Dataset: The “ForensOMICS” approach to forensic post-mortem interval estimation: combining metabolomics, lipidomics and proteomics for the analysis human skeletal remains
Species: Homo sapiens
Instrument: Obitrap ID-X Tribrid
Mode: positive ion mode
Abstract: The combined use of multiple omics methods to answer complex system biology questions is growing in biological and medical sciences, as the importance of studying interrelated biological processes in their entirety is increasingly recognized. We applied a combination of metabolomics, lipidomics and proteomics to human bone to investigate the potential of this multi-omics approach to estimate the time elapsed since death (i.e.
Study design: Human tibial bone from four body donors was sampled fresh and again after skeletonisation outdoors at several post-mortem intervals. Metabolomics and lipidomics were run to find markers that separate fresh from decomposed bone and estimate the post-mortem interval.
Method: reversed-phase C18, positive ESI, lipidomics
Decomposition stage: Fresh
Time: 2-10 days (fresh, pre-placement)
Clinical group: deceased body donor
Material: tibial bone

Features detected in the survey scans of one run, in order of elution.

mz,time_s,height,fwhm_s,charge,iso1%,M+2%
843.732,611,1.1e6,4,1,82,23
786.661,611,5.5e5,5,1,56,-
970.842,611,4.1e5,9,-,-,-
488.359,611,2.8e5,33,-,-,-
809.708,611,2.8e5,4,-,-,-
500.380,611,2.8e5,3,-,-,-
980.846,612,3.5e5,12,-,-,-
681.687,612,3.2e5,4,-,-,-
658.611,613,8.8e5,4,1,51,-
666.641,613,2.9e5,3,-,-,-
981.279,613,5.0e5,6,-,-,-
621.637,613,4.9e5,6,-,-,-
922.803,613,3.9e5,4,-,-,-
838.709,613,3.1e5,6,-,-,-
945.653,613,3.0e5,10,-,-,-
982.278,614,5.4e5,5,1,54,-
577.745,615,6.3e5,3,-,-,-
483.879,615,3.4e5,4,-,-,-
558.418,615,3.3e5,14,-,-,-
422.349,615,2.9e5,18,-,-,-
980.278,615,5.1e5,5,-,-,-
851.753,616,3.3e5,16,-,-,-
771.052,616,4.3e5,23,-,-,-
598.086,616,3.0e5,7,-,-,-
534.389,616,2.9e5,5,-,-,-
756.535,617,6.6e5,14,-,-,-
832.637,617,4.3e5,3,1,47,-
568.401,617,4.0e5,15,-,-,-
717.522,617,3.6e5,9,-,-,-
837.091,617,3.1e5,12,-,-,-
794.686,617,2.8e5,4,-,-,-
622.105,617,2.8e5,12,-,-,-
578.414,617,2.7e5,12,-,-,-
917.719,617,1.1e6,10,-,-,-
952.814,617,9.9e5,9,-,-,-
936.767,617,6.9e5,4,-,-,-
708.513,617,6.4e5,18,-,-,-
926.797,617,6.1e5,5,-,-,-
961.744,617,5.3e5,10,-,-,-
699.596,617,4.8e5,8,-,-,-
880.616,617,4.6e5,6,-,-,-
788.610,617,4.1e5,21,-,-,-
1015.816,617,4.1e5,9,-,-,-
510.437,617,3.9e5,7,-,-,-
1053.770,617,3.7e5,4,-,-,-
1006.821,617,3.5e5,12,-,-,-
725.609,618,6.2e5,4,1,36,-
959.729,618,4.4e5,4,-,-,-
923.730,618,4.1e5,10,1,71,-
647.460,619,1.3e6,11,1,51,-
892.708,619,7.4e5,8,-,-,-
918.723,619,5.6e5,9,-,-,-
1038.890,619,5.2e5,4,1,54,-
865.690,619,4.9e5,5,-,-,-
524.375,619,3.5e5,19,-,-,-
953.820,619,3.5e5,18,-,-,-
826.712,619,3.0e5,4,-,-,-
709.517,619,2.8e5,9,-,-,-
722.631,619,2.8e5,8,-,-,-
905.801,619,2.9e5,4,-,-,-
945.788,620,2.9e5,7,-,-,-
891.704,620,1.2e6,11,-,-,-
838.749,620,1.1e6,15,-,-,-
1011.856,620,8.3e5,14,-,-,-
969.830,620,8.0e5,10,-,-,-
1125.829,620,7.6e5,3,-,-,-
850.749,620,6.3e5,13,-,-,-
614.624,620,4.9e5,3,-,-,-
673.495,620,4.6e5,16,-,-,-
931.637,620,3.6e5,4,-,-,-
990.811,620,3.2e5,4,1,94,-
859.104,620,3.1e5,8,-,-,-
842.735,620,3.1e5,4,-,-,-
979.838,620,3.0e5,2,-,-,-
805.573,620,2.7e5,7,-,-,-
836.589,621,7.0e5,4,-,-,-
928.709,621,4.7e5,12,1,65,-
963.776,621,4.0e5,11,-,-,-
1009.829,621,3.5e5,9,-,-,-
910.126,621,3.2e5,8,-,-,-
748.646,621,2.7e5,3,-,-,-
672.490,622,6.4e5,4,-,-,-
728.589,622,5.1e5,51,-,-,-
1000.828,622,3.6e5,7,-,-,-
861.669,622,3.5e5,8,-,-,-
872.741,622,1.2e6,9,-,-,-
584.437,622,7.9e5,7,-,-,-
1169.854,622,6.3e5,6,-,-,-
727.026,622,6.3e5,4,-,-,-
822.574,622,4.4e5,19,-,-,-
1097.797,622,4.2e5,8,-,-,-
846.724,622,4.1e5,4,-,-,-
684.563,622,4.0e5,28,-,-,-
744.584,622,3.3e5,27,-,-,-
899.129,622,3.3e5,5,-,-,-
864.626,622,3.1e5,3,-,-,-
646.971,622,2.9e5,14,-,-,-
922.668,622,2.9e5,9,-,-,-
927.706,623,8.9e5,5,-,-,-
1124.824,623,8.5e5,6,-,-,-
680.598,623,6.9e5,5,-,-,-
596.510,623,3.0e5,17,-,-,-
665.464,623,2.8e5,8,-,-,-
698.609,623,1.1e6,5,-,-,-
726.640,623,9.9e5,5,1,55,-
906.882,623,7.2e5,3,-,-,-
989.857,623,7.0e5,13,-,-,-
999.834,623,4.7e5,10,-,-,-
663.571,623,4.2e5,5,1,66,-
761.649,623,3.7e5,5,-,-,-
971.808,623,3.3e5,9,-,-,-
1141.823,623,2.8e5,20,-,-,-
520.333,624,3.2e5,5,-,-,-
914.520,625,3.6e5,5,-,-,-
601.942,626,1.3e6,16,-,-,-
676.661,626,7.8e5,6,1,55,-
760.646,626,7.7e5,6,-,-,-
1025.849,626,5.6e5,8,1,64,-
977.850,626,5.6e5,7,-,-,-
865.596,626,5.5e5,13,-,-,-
1003.867,626,4.5e5,13,1,61,-
620.438,626,4.2e5,16,-,-,-
1022.895,626,4.0e5,13,-,-,-
554.427,626,3.3e5,9,-,-,-
975.841,626,1.0e6,12,-,-,-
839.753,626,5.7e5,18,-,-,-
880.617,626,5.3e5,10,-,-,-
954.723,626,4.9e5,14,-,-,-
970.806,626,3.7e5,11,-,-,-
940.879,626,3.5e5,2,1,68,-
873.744,626,3.4e5,8,-,-,-
541.415,627,2.9e5,4,-,-,-
901.770,627,2.9e5,3,-,-,-
822.072,627,1.1e6,4,-,-,-
843.584,627,7.5e5,10,1,48,-
629.468,627,5.3e5,11,-,-,-
658.476,627,5.0e5,27,-,-,-
815.079,627,4.5e5,6,-,-,-
899.762,627,4.4e5,8,-,-,-
1009.745,627,3.9e5,8,-,-,-
1184.845,627,3.7e5,8,-,-,-
577.520,627,3.5e5,10,-,-,-
922.669,627,3.5e5,4,-,-,-
672.627,628,1.5e6,6,1,60,-
840.728,628,1.4e6,7,1,51,34
744.654,628,1.3e6,3,1,42,-
874.750,628,6.9e5,11,1,65,-
920.311,628,6.1e5,3,1,71,66
900.766,628,6.0e5,20,-,-,-
671.577,628,5.5e5,5,-,-,-
923.638,628,5.5e5,9,-,-,-
867.784,628,5.2e5,6,-,-,-
846.756,628,4.9e5,4,-,-,-
1020.879,628,4.1e5,7,-,-,-
902.629,628,4.0e5,18,-,-,-
684.563,628,3.9e5,15,-,-,-
585.441,628,3.6e5,8,-,-,-
580.430,628,3.4e5,8,-,-,-
734.644,628,3.2e5,5,-,-,-
888.615,628,3.0e5,4,-,-,-
829.728,629,1.7e6,10,1,58,-
912.729,629,1.6e6,5,-,-,-
953.721,629,8.5e5,13,-,-,-
684.615,629,7.2e5,6,1,51,-
695.703,629,6.8e5,3,1,48,-
814.714,629,3.8e5,6,-,-,-
706.613,629,3.1e5,6,-,-,-
539.051,629,4.4e5,5,-,-,-
1141.823,630,3.4e5,6,-,-,-
994.862,631,1.4e6,13,1,71,31
872.773,631,1.1e6,8,1,73,-
880.115,632,9.6e5,8,-,-,-
923.638,632,4.7e5,4,-,-,-
395.357,632,3.6e5,15,-,-,-
682.614,632,1.0e6,5,1,44,-
599.504,632,5.6e5,10,1,30,-
810.719,632,4.5e5,5,1,55,-
534.053,632,3.9e5,4,-,-,-
837.091,632,3.6e5,3,-,-,-
408.333,632,3.3e5,30,-,-,-
836.734,633,1.4e6,9,1,66,-
687.570,633,9.0e5,6,1,46,-
898.789,633,8.5e5,9,1,64,-
1055.298,633,7.6e5,4,1,87,-
1054.297,633,6.9e5,5,-,-,-
866.099,633,5.2e5,25,-,-,-
806.687,633,4.2e5,4,-,-,-
901.769,633,4.2e5,8,-,-,-
832.702,633,3.4e5,6,-,-,-
831.735,633,2.9e5,10,-,-,-
1006.866,633,3.7e5,14,-,-,-
799.664,635,3.5e5,3,-,-,-
668.985,636,3.3e5,3,-,-,-
910.126,636,3.0e5,9,-,-,-
928.797,636,5.9e5,13,1,60,-
798.662,636,4.8e5,5,-,-,-
972.858,636,4.2e5,6,1,62,-
925.746,636,3.9e5,12,-,-,-
568.402,636,3.8e5,5,3,127,-
466.375,636,3.4e5,4,-,-,-
541.415,636,3.3e5,11,-,-,-
597.752,636,3.3e5,6,-,-,-
629.503,636,3.1e5,23,-,-,-
524.376,636,3.0e5,24,-,-,-
583.077,636,2.8e5,10,-,-,-
497.389,636,2.8e5,13,-,-,-
1140.819,637,4.1e5,20,-,-,-
888.111,637,4.0e5,5,-,-,-
761.546,637,3.2e5,5,-,-,-
972.772,637,3.0e5,5,-,-,-
845.723,638,8.0e5,10,1,48,-
906.719,638,4.2e5,5,1,81,-
865.597,638,3.8e5,8,1,60,-
945.652,638,3.5e5,12,-,-,-
443.336,638,2.9e5,3,-,-,-
453.399,638,2.8e5,18,-,-,-
469.362,638,2.7e5,5,-,-,-
816.706,638,1.5e6,8,1,61,19
858.101,638,1.1e6,5,-,-,-
938.783,638,1.0e6,9,-,-,-
821.570,638,8.2e5,5,-,-,-
814.577,638,8.1e5,11,-,-,-
646.651,638,4.5e5,3,-,-,-
1032.880,638,4.2e5,9,-,-,-
702.501,638,3.7e5,7,-,-,-
760.578,638,2.7e5,7,-,-,-
992.830,639,5.2e5,11,1,72,-
926.749,640,3.3e5,10,-,-,-
841.732,640,3.1e5,3,-,-,-
652.661,641,1.0e6,5,1,47,-
981.823,641,3.4e5,10,-,-,-
887.733,642,4.1e5,10,-,-,-
598.419,642,3.8e5,3,-,-,-
842.723,642,1.3e6,6,1,51,17
947.807,642,1.1e6,5,-,-,-
973.826,642,9.1e5,9,-,-,-
950.834,642,9.0e5,7,-,-,-
878.780,642,7.8e5,14,1,70,-
1000.853,642,7.6e5,10,-,-,-
549.063,642,4.5e5,11,-,-,-
1008.832,642,3.5e5,11,-,-,-
1007.839,642,3.2e5,8,-,-,-
904.796,643,1.5e6,15,1,63,-
664.661,644,1.5e6,5,1,44,13
946.802,644,1.0e6,3,-,-,-
519.043,644,4.8e5,15,-,-,-
867.705,644,4.1e5,12,-,-,-
841.711,644,4.0e5,17,-,-,-
894.725,644,1.0e6,8,-,-,-
919.735,645,1.6e6,12,-,-,-
727.625,645,6.7e5,5,1,48,-
929.721,645,3.3e5,9,-,-,-
750.661,646,6.1e5,7,1,63,-
724.646,646,5.2e5,8,1,51,-
752.674,646,3.2e5,7,1,44,-
491.877,646,3.1e5,9,-,-,-
920.740,646,1.1e6,9,-,-,-
939.832,646,5.6e5,10,-,-,-
505.892,647,5.2e5,10,-,-,-
995.331,647,4.0e5,4,1,55,-
554.060,647,3.9e5,6,-,-,-
933.833,647,3.6e5,10,-,-,-
994.330,647,3.2e5,4,-,-,-
778.692,648,3.4e5,6,1,59,-
840.708,648,8.8e5,17,-,-,-
899.764,648,7.9e5,16,-,-,-
867.784,649,1.2e6,20,-,-,-
972.823,649,9.5e5,11,-,-,-
932.828,649,8.2e5,8,-,-,-
1012.854,649,8.1e5,18,-,-,-
854.744,649,6.1e5,4,-,-,-
880.760,649,6.0e5,5,-,-,-
1001.856,649,5.2e5,4,-,-,-
776.677,649,4.2e5,6,-,-,-
945.750,649,2.9e5,20,-,-,-
922.805,651,5.3e5,2,-,-,-
966.781,651,2.7e5,6,-,-,-
1128.316,652,7.8e5,5,1,93,109
1013.857,652,6.0e5,18,-,-,-
866.724,652,5.6e5,10,-,-,-
956.739,652,4.2e5,7,1,48,-
892.740,653,1.4e6,5,1,55,-
965.850,653,1.1e6,13,-,-,-
858.762,653,8.2e5,6,-,-,-
931.816,653,6.6e5,17,-,-,-
941.765,653,6.3e5,6,-,-,-
920.761,653,5.8e5,10,-,-,-
504.368,653,3.8e5,5,-,-,-
802.692,653,2.8e5,15,-,-,-
955.736,654,6.6e5,12,-,-,-
1014.865,654,3.6e5,27,-,-,-
875.789,654,3.4e5,5,-,-,-
710.645,654,3.3e5,6,1,73,-
612.428,656,2.9e5,9,3,79,-
969.830,657,1.6e6,32,-,-,-
884.779,657,1.3e6,12,1,36,-
973.862,657,1.1e6,13,1,26,-
930.813,657,9.0e5,21,-,-,-
842.745,657,8.9e5,4,1,52,-
996.859,657,8.7e5,12,1,61,-
636.666,657,7.1e5,5,1,62,-
974.796,657,4.2e5,7,-,-,-
550.420,657,4.1e5,13,-,-,-
519.378,657,3.9e5,9,-,-,-
903.784,657,3.8e5,9,-,-,-
616.961,657,3.3e5,59,-,-,-
651.457,657,3.1e5,7,-,-,-
948.780,657,3.1e5,10,-,-,-
1009.745,657,3.0e5,30,-,-,-
395.358,657,3.0e5,5,-,-,-
483.879,657,2.9e5,9,-,-,-
864.626,657,2.7e5,12,-,-,-
856.703,657,6.2e5,7,1,46,25
949.784,657,4.0e5,12,1,87,-
808.704,657,3.1e5,7,-,-,-
768.699,658,7.9e5,7,-,-,-
873.716,658,6.2e5,6,1,64,-
885.738,658,2.9e5,6,-,-,-
743.617,659,7.2e5,6,1,40,-
678.677,660,1.3e6,5,1,46,-
899.731,660,4.6e5,4,-,-,-
834.719,660,3.7e5,7,-,-,-
660.667,660,3.3e5,4,-,-,-
844.587,660,3.0e5,21,-,-,-
769.633,661,1.4e6,7,1,63,17
838.750,661,1.3e6,5,1,53,25
972.858,661,1.2e6,16,-,-,-
900.802,661,4.9e5,8,1,63,-
951.841,661,4.7e5,9,-,-,-
966.812,661,4.6e5,14,-,-,-
806.724,661,4.3e5,7,-,-,-
874.787,661,4.1e5,5,-,-,-
946.776,661,2.9e5,13,-,-,-
817.644,661,2.8e5,24,-,-,-
800.677,661,5.6e5,4,1,59,-
828.708,661,5.5e5,5,1,44,-
795.648,662,1.4e6,8,1,63,20
971.846,662,9.3e5,32,-,-,-
936.765,662,8.6e5,6,1,69,-
869.721,662,6.2e5,7,1,47,-
947.771,662,4.3e5,15,-,-,-
902.817,662,3.1e5,8,-,-,-
1034.896,662,2.8e5,12,1,84,-
837.636,665,2.7e5,8,-,-,-
895.737,665,1.5e6,11,1,61,-
976.853,665,1.0e6,14,-,-,-
949.826,665,5.4e5,11,-,-,-
921.754,666,1.3e6,21,1,68,-
580.430,666,4.0e5,25,-,-,-
919.758,666,3.8e5,5,-,-,-
900.770,666,3.1e5,6,-,-,-
548.728,666,5.2e5,10,-,-,-
974.839,667,1.2e6,10,-,-,-
948.821,667,6.3e5,8,-,-,-
977.857,667,5.9e5,14,-,-,-
1003.873,667,5.2e5,12,-,-,-
505.391,668,8.2e5,41,1,18,-
840.708,668,6.9e5,5,1,47,-
776.750,668,5.0e5,6,1,54,-
911.810,669,8.4e5,8,1,27,-
1002.870,669,7.2e5,11,-,-,-
867.725,669,4.4e5,6,-,-,-
821.808,669,2.7e5,5,-,-,-
866.724,670,4.7e5,6,-,-,-
895.814,670,4.3e5,15,-,-,-
847.679,670,1.2e6,8,1,62,22
975.842,670,6.1e5,12,-,-,-
966.861,670,4.9e5,11,-,-,-
978.864,670,3.7e5,18,1,50,-
367.337,670,3.3e5,5,-,-,-
926.818,670,2.9e5,14,-,-,-
875.701,671,3.1e5,8,-,-,-
802.765,671,8.2e5,7,1,57,21
892.739,671,5.4e5,5,1,61,-
847.823,672,4.1e5,9,1,73,-
873.694,673,1.2e6,8,1,66,-
752.677,673,7.6e5,8,1,59,-
558.418,674,4.0e5,36,-,-,-
806.723,675,1.5e6,5,1,53,13
710.646,675,1.2e6,4,1,44,-
682.614,675,7.1e5,4,1,36,-
906.811,675,5.6e5,12,1,52,-
378.359,675,5.3e5,25,1,26,-
991.873,675,5.2e5,10,1,41,-
932.828,675,5.1e5,8,1,59,-
915.685,675,4.3e5,6,1,84,-
621.771,675,3.9e5,8,-,-,-
832.738,676,1.4e6,9,1,60,-
422.385,676,5.4e5,19,-,-,-
923.845,676,4.2e5,15,-,-,-
878.781,676,4.1e5,7,1,64,-
708.513,676,9.2e5,16,1,44,-
944.771,676,6.5e5,5,1,82,-
918.755,676,5.0e5,7,-,-,-
904.796,676,4.6e5,10,1,52,-
858.718,676,3.9e5,4,1,48,-
887.753,676,3.9e5,3,-,-,-
915.783,676,3.4e5,7,-,-,-
972.801,676,3.3e5,6,1,88,-
928.796,676,3.0e5,9,1,64,-
